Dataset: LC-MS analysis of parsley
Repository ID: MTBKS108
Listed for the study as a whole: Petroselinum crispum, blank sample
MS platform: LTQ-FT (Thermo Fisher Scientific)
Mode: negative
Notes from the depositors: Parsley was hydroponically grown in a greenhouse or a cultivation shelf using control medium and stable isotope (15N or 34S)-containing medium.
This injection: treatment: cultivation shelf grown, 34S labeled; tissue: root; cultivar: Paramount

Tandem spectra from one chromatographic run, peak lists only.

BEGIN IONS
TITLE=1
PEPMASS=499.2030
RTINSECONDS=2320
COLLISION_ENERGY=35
481.3550 80
480.2960 49
457.2396 26
455.2290 999
439.3186 89
413.2314 45
381.3393 28
347.1878 28
323.1154 39
175.0960 36
END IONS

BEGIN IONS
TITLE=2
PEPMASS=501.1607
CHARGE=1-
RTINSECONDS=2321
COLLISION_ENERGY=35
457.2301 287
456.2249 706
381.2424 768
262.9434 999
242.9801 275
221.0074 639
201.1032 361
179.0504 810
177.0323 523
158.9795 280
END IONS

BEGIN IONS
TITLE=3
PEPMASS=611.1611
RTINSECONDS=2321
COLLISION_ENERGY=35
593.2841 325
579.2297 999
567.2836 845
461.2944 255
449.2480 78
448.1277 72
443.3271 192
435.2244 55
425.2141 473
399.2704 125
END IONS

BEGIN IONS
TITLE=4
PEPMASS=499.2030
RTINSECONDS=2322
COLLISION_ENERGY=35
481.3336 105
480.2871 71
455.3105 999
453.3544 26
439.2904 54
437.3149 34
413.2731 84
347.1628 37
323.1994 36
174.9761 48
END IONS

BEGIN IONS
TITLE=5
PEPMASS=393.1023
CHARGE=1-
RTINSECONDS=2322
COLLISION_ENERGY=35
375.2942 70
372.9150 38
347.2411 69
305.0951 350
175.0701 34
161.0096 999
159.0167 257
143.0085 154
124.9599 38
112.9752 172
END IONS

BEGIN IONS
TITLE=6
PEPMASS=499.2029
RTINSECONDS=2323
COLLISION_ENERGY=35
481.3676 91
480.2728 35
457.2084 38
455.3153 999
453.2547 40
439.3652 59
413.2933 59
347.0560 44
323.2195 27
175.0971 30
END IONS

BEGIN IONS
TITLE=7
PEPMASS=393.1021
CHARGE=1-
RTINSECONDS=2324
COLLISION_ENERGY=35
375.1898 73
374.1548 45
347.3144 68
346.2142 40
345.0341 54
305.1018 481
160.9798 999
158.9519 238
142.9734 94
112.9709 105
END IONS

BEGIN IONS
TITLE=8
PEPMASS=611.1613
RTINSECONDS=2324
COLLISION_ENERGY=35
593.2017 240
579.3029 999
567.3544 894
461.2621 221
449.3849 212
448.1292 89
443.2377 303
435.3259 126
425.2676 619
399.2158 95
END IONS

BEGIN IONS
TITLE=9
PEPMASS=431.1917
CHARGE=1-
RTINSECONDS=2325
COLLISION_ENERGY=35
388.2209 418
386.2146 450
385.2892 105
345.2045 140
270.2308 92
225.9930 149
224.9155 416
180.0655 299
178.9610 999
143.0020 76
END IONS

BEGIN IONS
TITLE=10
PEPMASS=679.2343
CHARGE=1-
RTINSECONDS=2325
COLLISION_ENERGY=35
413.2216 999
END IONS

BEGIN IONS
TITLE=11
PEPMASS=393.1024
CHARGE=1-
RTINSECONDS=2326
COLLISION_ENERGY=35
375.2564 111
347.2941 122
345.0952 104
305.2074 373
175.0052 40
160.9959 999
158.9864 189
142.9666 148
128.9520 37
112.9648 158
END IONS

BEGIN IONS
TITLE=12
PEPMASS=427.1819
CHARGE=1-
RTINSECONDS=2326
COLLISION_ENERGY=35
381.2105 999
346.1855 43
265.1943 36
243.0022 327
END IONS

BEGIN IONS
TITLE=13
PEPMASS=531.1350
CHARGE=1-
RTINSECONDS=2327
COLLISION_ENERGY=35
513.1404 48
487.3111 999
485.2014 36
355.3314 21
END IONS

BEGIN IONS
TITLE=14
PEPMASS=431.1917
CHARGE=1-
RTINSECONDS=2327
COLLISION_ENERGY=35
388.1863 526
386.2909 862
385.2135 207
352.3565 125
345.2496 194
226.0226 206
224.9987 188
180.1194 292
178.9335 999
161.0778 127
END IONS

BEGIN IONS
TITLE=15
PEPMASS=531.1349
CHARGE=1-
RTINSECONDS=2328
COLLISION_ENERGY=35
513.1860 77
487.2786 999
485.2875 24
444.3862 35
441.3698 20
355.2540 35
END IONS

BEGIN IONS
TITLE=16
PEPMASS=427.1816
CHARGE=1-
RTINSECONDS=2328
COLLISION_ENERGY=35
381.2211 999
265.2342 33
242.9988 299
END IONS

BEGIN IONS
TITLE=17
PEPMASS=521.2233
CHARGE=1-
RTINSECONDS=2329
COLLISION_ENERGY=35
503.2794 260
477.3137 594
459.3361 453
389.3588 89
345.2054 999
327.2009 151
160.8977 56
END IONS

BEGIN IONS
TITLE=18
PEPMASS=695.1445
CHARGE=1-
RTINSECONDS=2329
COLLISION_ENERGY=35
677.3438 210
676.4396 180
663.3025 132
651.4741 638
650.6403 999
632.9078 251
565.0801 133
557.1534 171
327.2335 235
249.1193 215
END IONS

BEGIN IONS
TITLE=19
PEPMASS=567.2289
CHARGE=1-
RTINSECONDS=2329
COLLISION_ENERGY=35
548.9470 294
537.1516 225
523.2219 677
521.1529 604
507.3028 121
405.3574 292
395.3103 119
391.3542 999
381.2239 144
311.0599 272
END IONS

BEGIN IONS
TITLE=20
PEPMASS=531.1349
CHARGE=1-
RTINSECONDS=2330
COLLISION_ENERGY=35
513.3566 33
487.2302 999
485.3266 33
355.2448 20
END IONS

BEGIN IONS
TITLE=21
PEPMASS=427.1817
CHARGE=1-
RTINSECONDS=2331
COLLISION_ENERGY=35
381.2956 999
259.1403 21
243.0829 237
END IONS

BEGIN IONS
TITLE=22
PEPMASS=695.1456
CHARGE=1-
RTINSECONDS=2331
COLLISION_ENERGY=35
677.4933 243
665.3802 218
651.3278 999
650.4091 328
649.0952 241
632.6310 147
609.3080 122
532.4939 180
509.3635 140
357.1644 177
END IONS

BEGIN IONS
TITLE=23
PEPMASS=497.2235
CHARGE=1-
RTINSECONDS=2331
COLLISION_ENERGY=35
479.3236 968
461.3598 235
453.2169 351
451.2582 999
437.1086 791
365.2151 845
335.0986 218
321.1876 619
174.9568 223
158.8333 159
END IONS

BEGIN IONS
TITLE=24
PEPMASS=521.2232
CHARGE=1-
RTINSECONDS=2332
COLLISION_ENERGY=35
503.3605 278
477.3901 664
459.3502 422
433.2492 29
389.2840 46
359.1536 25
345.2460 999
327.1631 97
323.2963 28
161.0117 43
END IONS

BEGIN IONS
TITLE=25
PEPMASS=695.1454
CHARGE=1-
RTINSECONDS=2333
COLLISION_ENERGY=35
677.2991 379
676.2278 439
665.7371 156
651.3460 779
650.4805 999
584.5580 211
565.6442 233
533.3018 201
519.2281 312
505.3259 316
END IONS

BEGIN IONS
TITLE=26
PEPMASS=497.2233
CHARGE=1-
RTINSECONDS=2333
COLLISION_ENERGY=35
479.2603 966
461.2984 487
453.1324 424
451.2310 709
437.2112 578
379.2341 154
365.2300 699
321.2144 999
174.9693 265
160.9674 187
END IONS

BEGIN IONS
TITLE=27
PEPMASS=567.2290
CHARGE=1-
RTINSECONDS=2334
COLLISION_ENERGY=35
549.4182 516
537.1987 346
523.3102 909
521.1359 999
476.7345 150
405.0272 359
391.4164 663
373.3681 175
311.1398 610
209.1920 238
END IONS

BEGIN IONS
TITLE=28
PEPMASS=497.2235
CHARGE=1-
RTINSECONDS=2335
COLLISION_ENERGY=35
479.3542 999
461.2957 342
453.3040 379
451.2281 311
437.2997 356
405.3931 171
379.4105 165
365.2846 453
347.3255 142
321.2727 349
END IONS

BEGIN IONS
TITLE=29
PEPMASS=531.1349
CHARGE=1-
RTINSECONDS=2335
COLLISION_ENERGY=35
515.6608 22
514.1451 105
488.2302 999
487.2587 72
370.1188 26
335.1807 25
END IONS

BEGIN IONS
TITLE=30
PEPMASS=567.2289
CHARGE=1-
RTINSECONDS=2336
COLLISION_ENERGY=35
549.6043 502
548.9886 575
537.2563 206
525.4041 204
523.2825 999
521.1420 304
481.1254 265
405.1915 564
391.2285 632
310.9725 345
END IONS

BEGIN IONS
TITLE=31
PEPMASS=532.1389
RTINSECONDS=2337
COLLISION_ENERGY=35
514.2065 62
502.1448 21
488.1838 999
424.8181 22
356.3381 38
355.2330 86
END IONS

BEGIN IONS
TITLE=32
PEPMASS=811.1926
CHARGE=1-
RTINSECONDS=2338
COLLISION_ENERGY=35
795.6465 42
793.5737 41
792.5829 74
767.1158 999
697.6076 30
696.3366 27
681.3174 65
649.1501 66
614.2637 34
605.2730 740
END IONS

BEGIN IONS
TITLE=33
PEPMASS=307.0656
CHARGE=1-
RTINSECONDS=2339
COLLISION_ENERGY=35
289.1338 31
225.1783 999
98.9253 611
END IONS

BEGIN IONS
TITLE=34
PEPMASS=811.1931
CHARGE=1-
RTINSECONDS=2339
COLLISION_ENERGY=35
793.2460 66
792.5859 61
776.0723 38
767.1391 999
749.1411 40
681.2089 68
615.1402 36
614.4957 33
613.8091 32
605.2720 639
END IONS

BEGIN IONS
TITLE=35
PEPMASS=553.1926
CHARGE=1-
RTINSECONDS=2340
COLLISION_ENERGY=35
509.1126 60
391.1953 169
389.1580 999
375.1743 221
371.2810 24
357.2912 160
341.2155 354
327.2660 63
195.1378 38
192.9916 202
END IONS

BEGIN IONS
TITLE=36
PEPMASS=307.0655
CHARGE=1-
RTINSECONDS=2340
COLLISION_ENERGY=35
289.1416 23
261.1572 28
253.0106 20
225.1599 999
98.8937 500
END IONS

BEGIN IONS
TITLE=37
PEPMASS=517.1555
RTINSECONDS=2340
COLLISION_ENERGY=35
499.2301 309
473.2640 999
455.3215 35
341.2053 238
337.2339 47
235.1312 29
193.1156 25
179.0551 36
175.0379 28
END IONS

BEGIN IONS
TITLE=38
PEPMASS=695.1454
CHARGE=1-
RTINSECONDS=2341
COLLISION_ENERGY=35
652.2430 66
340.2336 175
339.2668 999
328.2700 180
327.1640 886
324.2443 228
312.1698 91
309.2921 305
297.1315 88
262.8375 102
END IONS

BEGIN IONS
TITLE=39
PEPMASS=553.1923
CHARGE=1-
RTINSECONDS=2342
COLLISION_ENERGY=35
509.0552 41
507.1568 40
391.1113 183
389.1812 999
375.2018 192
357.2007 99
341.2285 336
327.2494 42
195.1231 53
193.0754 200
END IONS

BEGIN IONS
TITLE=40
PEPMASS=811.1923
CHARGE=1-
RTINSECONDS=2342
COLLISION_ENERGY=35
793.5189 65
792.4379 65
775.4038 43
767.6858 32
767.0233 879
737.6411 33
725.4918 30
681.1220 33
614.2748 48
605.3514 999
END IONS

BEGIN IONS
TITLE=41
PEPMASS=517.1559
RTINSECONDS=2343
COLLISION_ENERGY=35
499.2776 350
473.2497 999
457.2982 21
455.1124 57
341.2988 225
337.1857 57
193.0242 36
175.0330 37
END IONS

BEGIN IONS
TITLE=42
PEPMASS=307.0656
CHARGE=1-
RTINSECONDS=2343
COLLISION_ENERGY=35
289.1565 27
261.0177 24
253.0125 34
225.2141 999
END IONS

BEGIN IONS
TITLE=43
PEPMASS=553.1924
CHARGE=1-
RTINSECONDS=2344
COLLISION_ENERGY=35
535.2707 41
509.2584 64
391.2430 91
389.1790 999
377.2527 38
375.1421 250
357.2233 131
341.1833 279
327.1904 48
193.0044 208
END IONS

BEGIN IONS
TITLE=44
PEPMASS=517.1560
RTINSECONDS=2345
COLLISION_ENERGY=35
499.3059 327
473.2565 999
455.3438 40
341.2927 216
337.2364 49
235.1110 31
193.0183 32
END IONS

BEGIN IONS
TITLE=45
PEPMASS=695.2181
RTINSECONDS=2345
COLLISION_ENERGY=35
651.4717 55
357.1616 39
339.2303 999
337.2272 47
327.1753 922
324.1019 228
312.2758 72
309.2546 390
297.1498 63
294.0331 42
END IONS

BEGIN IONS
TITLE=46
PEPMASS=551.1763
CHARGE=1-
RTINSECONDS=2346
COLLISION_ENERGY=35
533.0615 146
490.9917 247
460.8715 218
389.2063 999
341.1843 150
327.0991 289
315.2436 343
297.2309 256
207.1746 122
192.9986 142
END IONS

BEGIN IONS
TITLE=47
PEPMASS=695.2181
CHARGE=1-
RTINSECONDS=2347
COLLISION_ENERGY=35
651.4195 29
357.1699 50
339.1861 999
337.1550 46
327.1378 794
324.1162 288
312.2088 83
309.2223 342
297.1349 52
294.0486 36
END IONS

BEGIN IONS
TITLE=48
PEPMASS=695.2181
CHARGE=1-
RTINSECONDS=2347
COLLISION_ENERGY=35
340.1990 226
339.1754 999
328.2069 178
327.1865 860
325.1929 73
324.1895 260
312.1680 73
310.1893 86
309.1826 332
297.2273 58
END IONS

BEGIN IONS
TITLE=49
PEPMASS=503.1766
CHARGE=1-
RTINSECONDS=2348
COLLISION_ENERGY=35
459.2185 423
457.3224 229
355.1091 155
341.3616 145
323.1830 189
262.9466 587
244.8230 133
221.0214 999
178.9443 942
160.9989 370
END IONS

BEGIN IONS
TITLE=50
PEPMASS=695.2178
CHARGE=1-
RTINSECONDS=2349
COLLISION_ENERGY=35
357.1938 39
339.2063 999
337.2074 38
327.1689 896
324.1824 291
312.1860 86
309.2372 416
297.0632 88
294.2079 28
279.1904 29
END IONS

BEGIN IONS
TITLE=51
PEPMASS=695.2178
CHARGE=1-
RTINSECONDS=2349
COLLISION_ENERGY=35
340.2533 310
339.1429 999
328.2003 223
327.1978 874
325.2751 82
324.1409 256
312.2726 70
310.2589 104
309.1219 390
297.2861 55
END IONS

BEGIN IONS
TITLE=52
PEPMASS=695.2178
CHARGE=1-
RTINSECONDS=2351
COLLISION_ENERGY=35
340.1897 187
339.1227 999
328.2669 138
327.1983 858
325.2484 60
324.1539 242
312.1885 71
310.1507 68
309.1183 388
297.2087 61
END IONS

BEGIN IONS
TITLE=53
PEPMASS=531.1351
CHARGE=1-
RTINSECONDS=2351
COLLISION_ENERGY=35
513.5583 64
512.5267 46
495.2444 55
487.2289 999
468.1201 24
449.0859 39
395.1903 31
369.2523 33
355.4174 24
192.1007 22
END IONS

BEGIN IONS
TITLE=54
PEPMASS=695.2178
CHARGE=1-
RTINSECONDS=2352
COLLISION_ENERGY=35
341.2130 343
340.2217 999
339.2200 770
329.2706 249
328.1832 828
327.2527 752
325.2227 259
324.1636 228
310.2005 389
309.1533 327
END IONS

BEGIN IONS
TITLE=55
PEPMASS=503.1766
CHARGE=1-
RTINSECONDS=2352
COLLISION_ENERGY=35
485.0344 269
459.2309 335
457.2494 239
443.2010 179
355.2394 175
341.2417 186
262.8496 440
221.1534 999
179.0627 697
161.0157 222
END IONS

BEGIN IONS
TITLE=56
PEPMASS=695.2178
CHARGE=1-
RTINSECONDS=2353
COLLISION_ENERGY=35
341.2041 148
340.1609 999
339.1403 790
329.2200 145
328.1943 900
327.2158 615
325.2157 304
324.2639 248
310.2269 350
309.2412 335
END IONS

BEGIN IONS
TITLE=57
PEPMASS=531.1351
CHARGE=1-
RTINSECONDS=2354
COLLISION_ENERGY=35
513.3119 192
487.1857 999
485.5470 83
468.7680 51
417.4172 67
387.0418 62
355.2701 190
278.0482 94
257.8560 105
236.9278 58
END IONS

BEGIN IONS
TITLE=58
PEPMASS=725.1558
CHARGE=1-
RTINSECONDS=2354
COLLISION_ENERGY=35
707.3252 804
698.4653 220
681.4607 284
667.6254 199
605.3958 173
603.2673 270
600.1904 155
388.2744 526
387.2087 999
348.0432 309
END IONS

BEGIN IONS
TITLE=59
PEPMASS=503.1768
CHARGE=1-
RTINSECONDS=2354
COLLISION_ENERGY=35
485.2225 523
459.3402 973
457.2341 383
355.1716 637
337.1406 937
326.9596 530
262.7818 791
221.1140 949
178.9956 999
161.1683 438
END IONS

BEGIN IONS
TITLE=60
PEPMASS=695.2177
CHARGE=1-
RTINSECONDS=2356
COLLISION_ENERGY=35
341.2863 165
340.1719 999
339.2249 703
329.1893 140
328.1946 829
327.1828 650
325.1974 274
324.2016 194
310.1873 280
309.2484 283
END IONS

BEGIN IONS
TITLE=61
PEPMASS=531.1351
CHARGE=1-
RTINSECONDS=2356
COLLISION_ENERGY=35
513.2531 107
495.4413 97
487.2165 999
485.1404 226
468.8961 175
369.2029 82
341.2424 128
309.2260 122
197.2530 68
192.1148 67
END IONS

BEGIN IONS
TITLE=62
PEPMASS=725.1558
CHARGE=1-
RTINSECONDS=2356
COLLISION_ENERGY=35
708.1033 480
707.2464 525
696.2891 219
680.2254 304
637.1595 176
563.0507 352
520.1652 330
501.0242 252
388.0791 220
387.2375 999
END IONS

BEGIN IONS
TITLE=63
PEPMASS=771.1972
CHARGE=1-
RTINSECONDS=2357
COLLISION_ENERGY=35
753.2224 23
651.2938 69
609.2346 999
591.2585 296
433.2676 84
271.0728 112
END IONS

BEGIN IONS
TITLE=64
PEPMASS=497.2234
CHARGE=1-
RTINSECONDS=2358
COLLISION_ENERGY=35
479.3533 999
461.5124 226
453.1761 208
451.4033 322
437.3313 547
436.3129 183
435.3698 191
417.3011 131
321.2393 718
175.0362 245
END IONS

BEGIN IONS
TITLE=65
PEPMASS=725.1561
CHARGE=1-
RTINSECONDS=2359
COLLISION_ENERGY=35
708.4100 222
682.3343 372
681.3152 657
610.4704 251
579.5724 182
534.4848 347
413.2397 243
388.2553 190
387.1237 999
288.0139 229
END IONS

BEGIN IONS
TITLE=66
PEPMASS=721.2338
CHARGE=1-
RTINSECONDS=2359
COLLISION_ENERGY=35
702.4993 28
648.3854 30
583.2213 30
559.3275 110
507.3566 133
409.1360 325
361.2433 162
311.0879 999
301.1667 42
END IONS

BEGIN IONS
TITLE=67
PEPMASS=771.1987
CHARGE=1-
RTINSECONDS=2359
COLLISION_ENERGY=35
753.2145 27
651.2934 81
633.1823 23
609.1952 999
591.2492 328
433.2117 95
271.1306 144
END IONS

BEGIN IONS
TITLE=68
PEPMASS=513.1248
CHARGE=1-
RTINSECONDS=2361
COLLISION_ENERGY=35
495.0858 999
494.4323 347
477.4936 502
468.9623 693
397.6622 470
385.2184 536
367.2972 358
366.6686 467
208.9172 502
167.0708 676
END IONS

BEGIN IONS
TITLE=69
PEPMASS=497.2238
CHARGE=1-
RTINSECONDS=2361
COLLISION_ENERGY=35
479.4015 730
478.7413 388
461.2078 351
451.3847 425
437.2421 999
380.4320 162
379.3181 262
335.2989 241
321.3412 684
175.0073 286
END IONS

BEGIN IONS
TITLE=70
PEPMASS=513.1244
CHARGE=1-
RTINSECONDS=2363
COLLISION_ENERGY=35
495.2881 845
494.4412 282
469.3237 999
467.4847 303
398.1266 362
397.4713 348
311.3074 425
209.1739 650
181.0209 337
167.0269 340
END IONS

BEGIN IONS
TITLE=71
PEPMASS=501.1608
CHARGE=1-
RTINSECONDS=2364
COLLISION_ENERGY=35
463.3232 87
441.0562 70
309.2022 61
307.9948 161
262.7796 836
221.0027 999
179.0446 880
177.1073 63
161.0183 122
143.0256 85
END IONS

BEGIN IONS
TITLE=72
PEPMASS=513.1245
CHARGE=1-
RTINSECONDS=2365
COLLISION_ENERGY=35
495.2298 999
469.3136 921
421.1290 727
396.9509 583
386.9630 387
335.0581 351
331.1118 975
285.2835 357
221.1106 504
201.1387 545
END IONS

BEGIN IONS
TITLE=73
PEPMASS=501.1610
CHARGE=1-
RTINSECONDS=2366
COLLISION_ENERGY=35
463.2976 72
457.3468 65
357.1147 81
339.1547 98
308.1548 80
262.9229 678
221.1054 999
178.9975 708
160.9899 280
158.8379 67
END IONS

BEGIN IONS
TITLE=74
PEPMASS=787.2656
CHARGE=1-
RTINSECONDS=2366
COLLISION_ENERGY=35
769.3782 131
768.5570 242
749.2812 277
743.4164 999
741.2921 213
727.2726 390
696.5797 116
625.2897 153
619.2418 223
615.3527 125
END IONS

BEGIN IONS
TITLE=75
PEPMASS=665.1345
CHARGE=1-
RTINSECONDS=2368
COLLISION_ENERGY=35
621.2991 76
620.2448 100
577.2171 72
515.1207 999
503.1968 52
335.0576 588
329.1854 66
309.2309 64
297.1957 55
247.0516 73
END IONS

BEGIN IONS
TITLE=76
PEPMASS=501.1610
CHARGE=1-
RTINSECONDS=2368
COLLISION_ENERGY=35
457.2767 113
357.0071 50
341.3233 91
308.0656 70
262.9902 579
262.2053 261
244.9389 52
221.1379 999
179.0275 676
160.9700 217
END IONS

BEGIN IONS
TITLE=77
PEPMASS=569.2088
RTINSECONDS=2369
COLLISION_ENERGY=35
551.3835 126
549.4647 36
525.2679 999
523.2072 136
509.4531 138
507.5001 36
451.3424 39
407.3661 45
349.4318 36
267.1775 46
END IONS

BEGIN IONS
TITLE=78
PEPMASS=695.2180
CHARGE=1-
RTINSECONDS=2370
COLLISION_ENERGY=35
357.1450 34
339.1584 999
337.2310 31
327.1544 825
324.1265 221
312.1194 77
309.1775 378
297.2233 48
294.2070 27
279.1360 34
END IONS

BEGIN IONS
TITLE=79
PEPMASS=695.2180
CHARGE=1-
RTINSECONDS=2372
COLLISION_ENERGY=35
357.1747 44
339.1728 999
337.2249 70
327.1572 980
324.1522 271
312.2413 77
309.1450 379
308.2926 31
297.2177 68
279.1992 35
END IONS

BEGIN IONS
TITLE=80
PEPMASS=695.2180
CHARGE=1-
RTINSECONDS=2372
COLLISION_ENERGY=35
340.2853 199
339.1743 999
328.1949 162
327.1851 837
325.2631 60
324.1712 277
312.1216 66
310.2755 69
309.2129 335
297.1796 59
END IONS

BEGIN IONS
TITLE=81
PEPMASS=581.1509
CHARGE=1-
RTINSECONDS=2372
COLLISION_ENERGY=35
413.1484 999
167.0423 30
END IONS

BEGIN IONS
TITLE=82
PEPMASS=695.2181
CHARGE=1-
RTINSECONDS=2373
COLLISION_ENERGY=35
357.2085 36
339.1413 999
337.1699 30
327.1894 825
324.1464 245
312.2609 81
309.0878 414
297.1846 75
294.1883 28
279.1325 39
END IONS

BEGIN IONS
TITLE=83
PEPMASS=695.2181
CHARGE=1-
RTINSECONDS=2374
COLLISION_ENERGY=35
340.1547 208
339.1808 999
328.2714 215
327.1315 860
325.1578 70
324.1649 287
312.1567 67
310.1632 69
309.1563 384
297.2540 54
END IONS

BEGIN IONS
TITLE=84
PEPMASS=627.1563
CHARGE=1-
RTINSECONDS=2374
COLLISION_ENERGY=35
609.4099 596
608.6013 393
594.2694 415
477.2422 685
476.3280 955
475.1804 355
446.4475 962
431.1588 999
413.2877 898
386.1854 434
END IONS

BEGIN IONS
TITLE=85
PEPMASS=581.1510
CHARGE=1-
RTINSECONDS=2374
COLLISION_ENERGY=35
413.2012 999
167.0564 28
END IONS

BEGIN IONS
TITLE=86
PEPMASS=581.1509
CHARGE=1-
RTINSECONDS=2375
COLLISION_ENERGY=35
413.2180 999
167.0322 26
END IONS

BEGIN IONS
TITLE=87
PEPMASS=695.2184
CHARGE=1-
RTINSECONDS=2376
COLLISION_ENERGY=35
340.1667 203
339.1394 999
328.1927 173
327.1867 890
325.3089 74
324.1867 275
312.1200 89
310.2610 77
309.1644 373
297.1524 48
END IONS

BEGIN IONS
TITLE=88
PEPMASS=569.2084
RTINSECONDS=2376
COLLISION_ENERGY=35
551.2193 315
531.5549 236
525.3262 999
481.5022 143
471.4395 177
431.2322 165
405.1605 146
393.1823 158
267.2564 140
231.0162 170
END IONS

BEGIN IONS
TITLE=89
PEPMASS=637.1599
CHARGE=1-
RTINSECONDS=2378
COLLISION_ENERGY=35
593.4972 20
513.0967 999
475.2269 32
431.1953 380
413.3082 965
END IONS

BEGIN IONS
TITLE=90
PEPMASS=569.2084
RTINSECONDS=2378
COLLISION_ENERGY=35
551.4420 65
531.5599 39
525.3765 999
523.3984 166
507.0657 37
454.1577 21
417.0494 31
393.7858 23
END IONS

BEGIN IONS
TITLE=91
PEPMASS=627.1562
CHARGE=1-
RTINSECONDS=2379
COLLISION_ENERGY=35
609.3030 313
604.0858 281
584.2587 313
531.6320 455
496.4219 304
483.4650 288
451.3339 226
431.1681 883
414.2190 629
413.3033 999
END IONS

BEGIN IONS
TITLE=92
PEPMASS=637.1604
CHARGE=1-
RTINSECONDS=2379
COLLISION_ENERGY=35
593.3706 50
551.2020 20
513.2383 854
475.0796 21
431.1385 379
414.2913 21
413.1768 999
END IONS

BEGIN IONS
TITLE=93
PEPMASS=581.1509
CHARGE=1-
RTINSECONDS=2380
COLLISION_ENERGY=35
414.1935 717
413.2105 999
166.9926 56
END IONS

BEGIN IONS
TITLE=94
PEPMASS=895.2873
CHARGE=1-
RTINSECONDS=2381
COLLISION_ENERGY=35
876.4696 669
863.8851 406
775.4531 490
766.6645 689
732.4976 783
620.4486 433
517.1221 597
509.1093 999
395.1452 487
330.2753 733
END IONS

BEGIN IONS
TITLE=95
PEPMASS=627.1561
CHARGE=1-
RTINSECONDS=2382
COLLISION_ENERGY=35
609.5900 436
584.4404 726
532.3837 391
531.4516 384
483.3112 849
432.2191 551
431.0774 999
413.2307 642
289.0005 258
230.9651 262
END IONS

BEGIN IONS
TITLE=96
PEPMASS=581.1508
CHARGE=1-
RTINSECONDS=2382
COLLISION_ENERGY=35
414.1888 348
413.1960 999
167.0565 31
END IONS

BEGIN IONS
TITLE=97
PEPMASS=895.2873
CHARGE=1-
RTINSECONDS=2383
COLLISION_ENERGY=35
877.1864 999
874.5073 456
851.0812 466
765.4672 596
732.9748 284
722.5649 230
687.3807 437
560.6133 214
519.3372 266
509.5662 487
END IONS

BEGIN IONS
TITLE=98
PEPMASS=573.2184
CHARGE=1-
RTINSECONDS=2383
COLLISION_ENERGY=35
555.2974 120
527.2811 80
445.2061 101
433.1860 83
431.2849 330
413.3204 131
401.2145 58
337.2154 315
277.1985 90
235.1215 999
END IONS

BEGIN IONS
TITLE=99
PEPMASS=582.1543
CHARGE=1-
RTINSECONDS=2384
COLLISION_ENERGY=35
414.2677 410
413.2189 999
167.0724 40
END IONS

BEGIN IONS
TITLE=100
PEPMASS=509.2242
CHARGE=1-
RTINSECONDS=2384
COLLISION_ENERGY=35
491.3975 44
479.5009 21
465.0613 21
463.3373 999
449.1446 24
333.2411 30
END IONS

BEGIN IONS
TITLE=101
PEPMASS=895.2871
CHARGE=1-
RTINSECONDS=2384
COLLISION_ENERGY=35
865.7195 518
850.5108 816
849.5244 579
763.3887 671
733.3325 930
687.3131 999
563.2648 649
560.4247 912
398.1086 724
290.0799 531
END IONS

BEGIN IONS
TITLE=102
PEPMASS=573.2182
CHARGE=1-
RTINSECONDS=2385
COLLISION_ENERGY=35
555.2324 70
445.2437 82
435.2633 55
431.2216 256
413.2714 88
337.2358 318
277.0880 57
235.1148 999
232.9883 57
191.1624 56
END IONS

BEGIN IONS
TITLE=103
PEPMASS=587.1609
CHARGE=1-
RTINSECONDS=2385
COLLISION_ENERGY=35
572.2637 216
568.8403 409
482.5397 221
455.3820 311
417.1755 610
411.2281 999
399.3751 573
248.9446 681
248.1850 207
233.9426 220
END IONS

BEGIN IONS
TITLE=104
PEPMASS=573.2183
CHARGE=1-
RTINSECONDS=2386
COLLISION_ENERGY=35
555.2432 108
445.2869 93
435.2676 185
431.2852 694
413.2892 193
401.1888 64
337.0879 424
319.0044 63
277.1462 142
235.0906 999
END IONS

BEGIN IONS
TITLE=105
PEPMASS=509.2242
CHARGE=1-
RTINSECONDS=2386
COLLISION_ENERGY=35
491.3433 52
490.5731 28
465.0860 20
463.3069 999
449.4215 70
333.2310 77
156.9553 24
END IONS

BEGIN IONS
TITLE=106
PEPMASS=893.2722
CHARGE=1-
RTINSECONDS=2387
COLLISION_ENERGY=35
875.0057 999
849.4383 278
764.3950 246
761.4373 191
731.3273 599
717.6750 295
620.3564 289
619.2023 313
551.5771 211
308.2067 296
END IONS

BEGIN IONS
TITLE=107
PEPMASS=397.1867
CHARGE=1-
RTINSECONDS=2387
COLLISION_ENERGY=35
379.2311 919
361.2640 49
353.3760 46
335.2338 999
END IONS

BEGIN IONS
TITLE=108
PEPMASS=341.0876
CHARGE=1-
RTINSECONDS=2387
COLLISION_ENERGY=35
326.1331 41
323.1125 50
322.2735 47
265.3198 56
254.1492 51
250.1144 33
235.1799 34
178.9816 83
160.9598 43
136.9177 999
END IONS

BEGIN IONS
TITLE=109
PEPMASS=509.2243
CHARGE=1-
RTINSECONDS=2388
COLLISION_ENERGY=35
491.2025 80
465.2646 22
463.2450 999
449.3505 53
423.1715 25
389.1259 33
333.2402 51
END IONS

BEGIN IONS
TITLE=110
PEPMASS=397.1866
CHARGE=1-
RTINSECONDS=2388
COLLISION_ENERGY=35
379.2375 913
361.2723 67
353.3744 49
335.2670 999
261.1673 21
END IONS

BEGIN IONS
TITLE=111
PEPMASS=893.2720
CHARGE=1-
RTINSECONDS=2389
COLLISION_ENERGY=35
875.3300 786
807.3833 306
803.2183 999
772.4748 505
764.2231 802
763.2905 610
731.2617 295
620.3834 463
516.2164 474
511.5448 417
END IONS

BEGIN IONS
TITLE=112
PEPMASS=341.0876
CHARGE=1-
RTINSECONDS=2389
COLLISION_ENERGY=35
322.1665 30
309.1819 54
297.1045 26
282.1461 43
265.0179 48
250.2143 71
233.1068 26
179.0017 173
161.0146 35
137.0057 999
END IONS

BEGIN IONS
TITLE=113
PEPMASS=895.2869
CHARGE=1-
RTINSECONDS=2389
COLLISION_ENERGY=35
873.2546 391
808.5864 341
734.1343 344
721.8333 319
687.4062 329
652.4366 284
563.2177 337
561.3849 999
509.4898 879
361.2880 633
END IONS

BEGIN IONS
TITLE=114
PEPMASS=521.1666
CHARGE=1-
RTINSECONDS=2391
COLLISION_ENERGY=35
503.4969 74
502.8293 70
479.1126 90
389.1004 999
358.3216 35
346.7996 48
345.3453 70
341.1718 93
331.6974 33
192.9787 35
END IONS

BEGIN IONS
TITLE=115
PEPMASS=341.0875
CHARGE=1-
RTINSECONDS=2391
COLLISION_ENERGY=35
250.2121 28
179.0551 120
136.9307 999
END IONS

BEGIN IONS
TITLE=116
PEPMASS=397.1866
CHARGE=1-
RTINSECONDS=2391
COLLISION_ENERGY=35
379.2379 901
361.2972 34
353.3650 47
335.2509 999
END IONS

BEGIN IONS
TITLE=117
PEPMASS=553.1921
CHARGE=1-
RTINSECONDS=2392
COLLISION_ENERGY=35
506.8481 32
375.0513 999
327.2285 145
END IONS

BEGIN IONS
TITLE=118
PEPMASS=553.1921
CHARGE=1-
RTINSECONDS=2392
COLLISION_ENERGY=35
507.5930 105
376.0582 999
375.0844 426
328.2737 139
327.2853 62
196.0934 22
END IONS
